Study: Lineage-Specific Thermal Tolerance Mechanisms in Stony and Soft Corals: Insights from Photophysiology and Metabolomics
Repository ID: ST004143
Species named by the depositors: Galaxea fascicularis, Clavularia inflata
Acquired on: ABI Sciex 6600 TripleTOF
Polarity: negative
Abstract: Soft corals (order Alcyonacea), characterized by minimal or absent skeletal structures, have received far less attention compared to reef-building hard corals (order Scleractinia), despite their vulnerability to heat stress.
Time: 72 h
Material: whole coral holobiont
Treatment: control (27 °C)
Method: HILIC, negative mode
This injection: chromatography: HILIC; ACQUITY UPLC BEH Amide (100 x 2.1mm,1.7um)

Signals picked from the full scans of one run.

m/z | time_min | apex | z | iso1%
228.063 | 3.82 | 9.8e3 | - | -
205.086 | 3.82 | 2.3e3 | - | -
1111.661 | 3.83 | 2.7e4 | 1 | 61
1051.640 | 3.83 | 2.4e4 | 1 | 59
166.053 | 3.83 | 1.3e4 | 1 | 7
1109.646 | 3.83 | 6.2e3 | 1 | 59
106.981 | 3.83 | 5.3e3 | - | -
264.969 | 3.83 | 4.9e3 | - | -
1049.626 | 3.83 | 4.7e3 | 1 | 50
368.085 | 3.83 | 3.4e3 | - | -
229.050 | 3.83 | 2.8e3 | 1 | 18
562.177 | 3.83 | 2.8e3 | 1 | 30
621.270 | 3.83 | 2.7e3 | - | -
546.280 | 3.83 | 2.7e3 | 1 | 30
274.042 | 3.83 | 2.6e3 | - | -
79.957 | 3.83 | 2.5e3 | - | -
303.064 | 3.83 | 2.3e3 | - | -
395.107 | 3.83 | 2.2e3 | - | -
1081.794 | 3.83 | 2.0e3 | 1 | 51
202.027 | 3.84 | 3.6e4 | - | -
203.023 | 3.84 | 3.0e4 | - | -
601.353 | 3.84 | 7.6e3 | 1 | 30
220.995 | 3.84 | 7.3e3 | - | -
136.991 | 3.84 | 7.0e3 | - | -
141.016 | 3.84 | 6.7e3 | 1 | 6
219.005 | 3.84 | 6.6e3 | - | -
689.336 | 3.84 | 6.0e3 | 1 | 34
627.349 | 3.84 | 4.4e3 | - | -
387.224 | 3.84 | 4.4e3 | - | -
606.286 | 3.84 | 3.4e3 | 1 | 35
622.267 | 3.84 | 3.2e3 | 1 | 36
304.050 | 3.84 | 3.2e3 | - | -
259.060 | 3.84 | 3.1e3 | - | -
265.050 | 3.84 | 3.0e3 | - | -
294.981 | 3.84 | 2.3e3 | - | -
1085.646 | 3.85 | 1.6e4 | 1 | 62
619.310 | 3.85 | 1.1e4 | 1 | 26
242.077 | 3.85 | 4.0e3 | - | -
338.076 | 3.85 | 2.6e3 | - | -
196.063 | 3.85 | 2.1e3 | - | -
